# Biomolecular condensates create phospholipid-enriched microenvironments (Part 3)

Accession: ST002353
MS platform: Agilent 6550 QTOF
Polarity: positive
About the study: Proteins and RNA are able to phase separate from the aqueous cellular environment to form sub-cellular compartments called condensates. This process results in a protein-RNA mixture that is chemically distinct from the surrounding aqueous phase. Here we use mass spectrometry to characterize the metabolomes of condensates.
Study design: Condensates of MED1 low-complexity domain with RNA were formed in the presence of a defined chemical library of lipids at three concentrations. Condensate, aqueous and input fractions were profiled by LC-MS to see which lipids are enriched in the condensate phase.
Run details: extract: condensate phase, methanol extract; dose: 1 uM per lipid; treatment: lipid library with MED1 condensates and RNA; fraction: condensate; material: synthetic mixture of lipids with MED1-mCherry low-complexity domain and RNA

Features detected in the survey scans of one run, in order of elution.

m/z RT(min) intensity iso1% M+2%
299.258 9.10 1.1e4 - -
181.122 9.10 9.3e3 - -
255.158 9.10 8.8e3 - -
308.280 9.10 8.8e3 - -
229.179 9.10 8.8e3 - -
305.273 9.10 7.6e3 - -
256.192 9.10 7.4e3 - -
267.229 9.10 7.2e3 - -
264.240 9.10 7.0e3 - -
279.230 9.10 6.7e3 - -
300.255 9.10 6.6e3 - -
285.135 9.10 6.1e3 - -
137.096 9.10 5.7e3 - -
183.138 9.10 5.2e3 - -
374.290 9.10 4.7e3 - -
371.075 9.12 2.9e4 20 -
125.071 9.12 2.5e4 - -
266.212 9.12 2.1e4 - -
227.162 9.12 2.0e4 - -
89.070 9.12 1.9e4 - -
354.230 9.12 1.9e4 31 -
269.210 9.12 1.8e4 - -
241.181 9.12 1.5e4 - -
236.165 9.12 1.5e4 - -
701.023 9.12 1.3e4 52 -
283.264 9.12 1.2e4 - -
207.066 9.12 1.1e4 - -
641.108 9.12 1.1e4 - -
261.242 9.12 9.6e3 - -
279.268 9.12 9.6e3 - -
812.546 9.12 9.3e3 - -
230.175 9.12 9.1e3 - -
95.085 9.12 8.7e3 - -
308.188 9.12 7.7e3 - -
524.022 9.12 7.5e3 - -
314.272 9.12 7.4e3 - -
354.285 9.12 7.3e3 - -
339.338 9.12 7.0e3 - -
281.248 9.12 6.9e3 - -
317.283 9.12 6.7e3 - -
261.221 9.12 6.7e3 - -
211.169 9.12 6.6e3 - -
308.300 9.12 6.4e3 - -
316.177 9.12 5.6e3 - -
372.314 9.12 5.4e3 - -
328.253 9.12 5.1e3 - -
169.123 9.12 5.1e3 - -
191.143 9.12 4.9e3 - -
270.143 9.12 4.8e3 - -
238.151 9.14 3.7e4 - -
353.012 9.14 2.8e4 - -
415.212 9.14 2.0e4 - -
161.096 9.14 1.8e4 - -
239.163 9.14 1.7e4 - -
255.195 9.14 1.5e4 - -
143.118 9.14 1.4e4 - -
276.192 9.14 1.3e4 - -
346.332 9.14 1.3e4 - -
195.138 9.14 1.3e4 - -
299.222 9.14 1.1e4 - -
163.075 9.14 1.1e4 - -
185.153 9.14 9.7e3 - -
153.092 9.14 8.9e3 - -
285.171 9.14 8.7e3 - -
181.051 9.14 8.6e3 - -
258.242 9.14 8.5e3 - -
1047.035 9.14 8.2e3 - -
386.254 9.14 7.8e3 - -
197.118 9.14 7.3e3 - -
355.287 9.14 7.0e3 - -
230.141 9.14 5.9e3 - -
344.284 9.14 5.2e3 - -
643.105 9.14 4.7e3 - -
1049.032 9.14 4.5e3 - -
139.087 9.15 2.7e4 - -
149.060 9.15 1.9e4 - -
368.254 9.15 1.4e4 - -
289.250 9.15 1.3e4 - -
205.159 9.15 1.1e4 - -
215.128 9.15 1.1e4 - -
229.143 9.15 1.0e4 - -
256.263 9.15 9.6e3 - -
279.194 9.15 9.6e3 - -
236.130 9.15 9.6e3 - -
167.107 9.15 9.5e3 - -
296.106 9.15 7.9e3 - -
421.335 9.15 6.9e3 - -
281.210 9.15 6.3e3 - -
139.112 9.15 6.3e3 - -
274.200 9.15 5.7e3 - -
796.991 9.15 5.3e3 - -
127.084 9.15 4.5e3 - -
241.216 9.17 2.3e4 - -
111.054 9.17 1.8e4 - -
323.184 9.17 1.6e4 - -
252.170 9.17 1.4e4 - -
239.131 9.17 1.3e4 - -
251.128 9.17 1.3e4 - -
371.317 9.17 1.1e4 - -
104.070 9.17 1.0e4 - -
143.081 9.17 9.2e3 - -
273.178 9.17 8.9e3 - -
253.179 9.17 8.3e3 - -
250.181 9.17 7.6e3 - -
253.215 9.17 7.6e3 - -
372.240 9.17 7.5e3 - -
275.255 9.17 7.4e3 - -
270.172 9.17 7.0e3 - -
172.097 9.17 6.8e3 - -
265.145 9.17 6.1e3 - -
316.252 9.17 5.8e3 - -
706.453 9.17 5.8e3 - -
412.276 9.17 5.8e3 - -
171.106 9.17 5.6e3 - -
794.996 9.17 5.5e3 - -
369.335 9.17 5.4e3 - -
328.286 9.17 5.2e3 - -
131.081 9.19 4.1e4 - -
307.300 9.19 2.1e4 - -
255.232 9.19 2.0e4 24 -
221.147 9.19 1.6e4 - -
219.173 9.19 1.4e4 - -
265.180 9.19 1.4e4 - -
278.183 9.19 1.4e4 - -
719.010 9.19 1.3e4 37 81
370.255 9.19 1.3e4 - -
559.520 9.19 1.2e4 46 -
257.211 9.19 1.0e4 - -
263.124 9.19 9.2e3 - -
246.171 9.19 8.8e3 - -
284.295 9.19 8.6e3 - -
199.102 9.19 8.4e3 - -
573.535 9.19 8.2e3 - -
249.073 9.19 7.9e3 - -
775.594 9.19 7.4e3 - -
663.454 9.19 7.3e3 - -
313.146 9.19 7.1e3 - -
239.199 9.19 7.0e3 - -
339.289 9.19 6.8e3 - -
233.115 9.19 6.5e3 - -
245.182 9.19 6.3e3 - -
277.106 9.19 5.8e3 - -
249.149 9.19 5.5e3 - -
332.243 9.19 5.2e3 - -
287.188 9.19 5.2e3 - -
583.415 9.19 4.8e3 - -
61.039 9.19 4.7e3 - -
177.087 9.20 3.7e4 - -
263.235 9.20 3.1e4 - -
150.076 9.20 2.8e4 - -
279.160 9.20 2.6e4 - -
371.001 9.20 2.6e4 - -
674.463 9.20 2.4e4 48 -
338.342 9.20 2.3e4 - -
121.051 9.20 2.2e4 - -
213.185 9.20 2.0e4 - -
86.060 9.20 1.9e4 - -
249.221 9.20 1.9e4 - -
220.169 9.20 1.8e4 - -
130.050 9.20 1.8e4 - -
208.170 9.20 1.7e4 - -
283.224 9.20 1.7e4 - -
267.124 9.20 1.6e4 - -
199.169 9.20 1.5e4 - -
341.198 9.20 1.4e4 - -
285.206 9.20 1.4e4 - -
335.233 9.20 1.4e4 - -
391.284 9.20 1.3e4 - -
191.105 9.20 1.2e4 - -
313.273 9.20 1.2e4 - -
257.174 9.20 1.2e4 - -
235.130 9.20 1.1e4 - -
327.252 9.20 1.1e4 - -
123.082 9.20 1.1e4 - -
271.226 9.20 1.1e4 - -
274.104 9.20 1.1e4 - -
228.232 9.20 1.0e4 - -
259.198 9.20 9.9e3 - -
303.269 9.20 9.0e3 - -
243.195 9.20 8.4e3 - -
265.214 9.20 8.0e3 - -
232.155 9.20 8.0e3 - -
281.173 9.20 7.8e3 - -
575.550 9.20 7.3e3 - -
459.271 9.20 7.2e3 - -
333.316 9.20 7.0e3 - -
538.351 9.20 6.8e3 - -
102.127 9.20 6.8e3 - -
170.118 9.20 6.6e3 - -
275.123 9.20 6.5e3 - -
254.145 9.20 6.5e3 - -
298.202 9.20 6.3e3 - -
156.077 9.20 6.3e3 - -
336.328 9.20 6.0e3 - -
247.205 9.20 6.0e3 - -
151.084 9.20 5.9e3 - -
155.106 9.20 5.8e3 - -
346.259 9.20 5.7e3 - -
371.267 9.20 5.7e3 - -
372.319 9.20 5.5e3 - -
137.061 9.20 5.4e3 - -
363.362 9.20 5.4e3 - -
264.160 9.20 5.2e3 - -
468.967 9.20 5.1e3 - -
934.640 9.20 5.0e3 - -
240.163 9.20 4.9e3 - -
182.080 9.20 4.8e3 - -
370.333 9.20 4.3e3 - -
270.212 9.20 4.3e3 - -
773.588 9.22 4.1e4 - -
255.123 9.22 3.3e4 15 -
138.091 9.22 2.4e4 - -
383.254 9.22 2.2e4 36 -
224.129 9.22 2.0e4 - -
222.121 9.22 1.9e4 - -
277.251 9.22 1.8e4 - -
335.331 9.22 1.7e4 - -
235.169 9.22 1.7e4 - -
60.053 9.22 1.6e4 - -
226.189 9.22 1.6e4 - -
792.629 9.22 1.6e4 57 -
265.252 9.22 1.4e4 - -
153.063 9.22 1.4e4 - -
262.180 9.22 1.3e4 - -
285.241 9.22 1.3e4 - -
262.106 9.22 1.2e4 - -
376.212 9.22 1.1e4 - -
359.184 9.22 1.1e4 - -
282.279 9.22 1.1e4 - -
332.110 9.22 9.9e3 - -
299.162 9.22 9.5e3 - -
275.236 9.22 9.5e3 - -
372.996 9.22 9.4e3 - -
281.138 9.22 9.4e3 - -
176.103 9.22 9.3e3 - -
341.269 9.22 9.3e3 - -
89.034 9.22 9.3e3 - -
922.010 9.22 9.1e3 - -
348.214 9.22 8.3e3 - -
273.208 9.22 7.6e3 - -
212.166 9.22 7.4e3 - -
358.223 9.22 7.4e3 - -
264.196 9.22 7.4e3 - -
152.072 9.22 7.2e3 - -
339.341 9.22 7.1e3 - -
247.130 9.22 6.8e3 - -
585.430 9.22 6.7e3 - -
97.075 9.22 6.7e3 - -
296.199 9.22 6.6e3 - -
247.226 9.22 6.2e3 - -
215.165 9.22 6.0e3 - -
340.215 9.22 5.6e3 - -
561.534 9.22 5.5e3 - -
355.239 9.22 5.4e3 - -
214.146 9.22 5.3e3 - -
318.228 9.22 4.8e3 - -
356.319 9.22 4.7e3 - -
173.092 9.24 4.3e4 - -
318.301 9.24 3.6e4 - -
123.057 9.24 2.9e4 - -
547.520 9.24 2.7e4 42 -
332.183 9.24 2.6e4 - -
72.044 9.24 2.1e4 - -
425.288 9.24 1.8e4 41 -
210.132 9.24 1.7e4 - -
309.205 9.24 1.7e4 - -
196.169 9.24 1.5e4 - -
114.056 9.24 1.1e4 - -
167.080 9.24 1.0e4 - -
145.097 9.24 9.9e3 - -
224.165 9.24 9.4e3 - -
289.142 9.24 8.2e3 - -
473.265 9.24 7.7e3 - -
341.304 9.24 7.6e3 - -
233.190 9.24 6.9e3 - -
474.270 9.24 6.8e3 - -
292.273 9.24 6.7e3 - -
234.186 9.24 6.3e3 - -
278.260 9.24 5.9e3 - -
337.234 9.24 5.6e3 - -
228.162 9.24 5.4e3 - -
192.104 9.24 5.1e3 - -
194.154 9.24 5.0e3 - -
383.351 9.24 4.5e3 - -
269.174 9.25 9.4e3 - -
124.084 9.25 9.0e3 - -
545.505 9.27 2.3e4 - -
317.057 9.27 2.3e4 - -
531.489 9.29 2.9e4 - -
146.081 9.32 4.0e4 - -
517.473 9.34 4.0e4 - -
291.267 9.34 2.9e4 - -
503.458 9.35 3.2e4 - -
354.012 9.35 2.3e4 - -
655.124 9.42 2.8e4 - -
345.070 9.44 2.5e4 - -
323.134 9.63 3.2e4 - -
238.116 9.63 2.1e4 - -
312.326 9.68 2.8e4 - -
237.221 9.70 2.5e4 - -
122.060 9.72 4.1e4 - -
342.337 9.72 2.2e4 - -
284.295 9.75 2.6e4 - -
370.091 9.80 2.6e4 - -
159.076 9.82 4.1e4 - -
247.093 9.82 2.9e4 - -
186.087 9.82 2.8e4 - -
350.167 9.82 2.0e4 - -
130.050 9.82 1.4e4 - -
246.109 9.83 3.4e4 - -
224.128 9.83 1.3e4 - -
244.206 9.90 3.1e4 - -
430.389 9.90 1.7e4 - -
304.299 9.91 3.7e4 - -
637.134 9.91 2.2e4 - -
498.346 9.91 1.5e4 - -
346.021 9.95 4.1e4 - -
260.165 9.95 1.5e4 - -
312.190 9.96 2.6e4 - -
254.174 9.96 1.8e4 - -
191.103 9.98 4.3e4 - -
368.425 9.98 3.0e4 - -
222.115 9.98 2.4e4 - -
226.152 10.00 2.9e4 - -
302.197 10.00 2.6e4 - -
228.232 10.00 2.2e4 - -
402.358 10.00 1.8e4 - -
169.096 10.01 2.7e4 - -
209.118 10.01 2.6e4 - -
219.138 10.01 2.0e4 - -
386.093 10.01 1.5e4 - -
230.247 10.03 4.0e4 - -
262.179 10.05 3.4e4 - -
120.064 10.05 1.7e4 - -
124.086 10.06 3.9e4 - -
185.056 10.06 2.8e4 - -
138.091 10.06 2.3e4 - -
473.265 10.06 1.4e4 - -
214.180 10.08 3.1e4 - -
137.095 10.08 2.2e4 - -
122.081 10.08 1.9e4 - -
149.023 10.08 1.7e4 - -
368.254 10.10 4.2e4 - -
226.179 10.10 2.5e4 - -
291.129 10.10 2.1e4 - -
219.099 10.10 1.8e4 - -
257.932 10.11 2.1e4 - -
242.284 10.13 2.3e4 - -
810.412 10.15 2.9e4 - -
209.191 10.15 1.2e4 - -
197.153 10.15 1.2e4 - -
319.167 10.16 1.1e4 - -
282.207 10.18 2.5e4 - -
554.393 10.18 1.2e4 - -
185.092 10.21 3.6e4 - -
181.169 10.21 1.5e4 - -
212.119 10.23 1.8e4 - -
296.205 10.23 1.8e4 - -
187.071 10.25 2.2e4 - -
143.081 10.26 3.3e4 - -
233.113 10.26 2.2e4 - -
170.092 10.29 2.1e4 - -
317.069 10.29 2.0e4 - -
921.222 10.31 2.7e4 - -
167.154 10.31 1.7e4 - -
899.248 10.33 3.4e4 - -
141.066 10.38 1.7e4 - -
182.190 10.39 2.3e4 - -
183.076 10.39 2.1e4 - -
153.138 10.43 2.4e4 - -
385.091 10.43 2.2e4 - -
369.384 10.44 4.1e4 - -
383.254 10.44 4.0e4 - -
369.241 10.44 3.1e4 - -
185.165 10.44 3.1e4 - -
124.086 10.44 2.0e4 - -
323.135 10.44 1.8e4 - -
368.254 10.46 2.9e4 - -
125.107 10.46 2.7e4 - -
222.115 10.46 2.4e4 - -
222.148 10.46 2.3e4 - -
352.231 10.46 1.9e4 - -
302.197 10.46 1.6e4 - -
138.091 10.48 3.8e4 - -
139.123 10.48 3.2e4 - -
371.075 10.58 3.5e4 - -
440.278 10.59 3.5e4 - -
661.083 10.59 2.9e4 - -
210.186 10.61 4.3e4 - -
268.239 10.63 2.9e4 - -
365.167 10.68 3.9e4 - -
937.207 10.69 3.4e4 - -
371.075 10.82 2.7e4 - -
624.138 10.94 3.9e4 - -
857.220 10.96 3.5e4 - -
217.082 10.96 2.5e4 - -
201.087 10.99 2.5e4 - -
143.082 11.04 2.2e4 - -
310.260 11.09 1.6e4 - -
279.206 11.16 1.9e4 - -
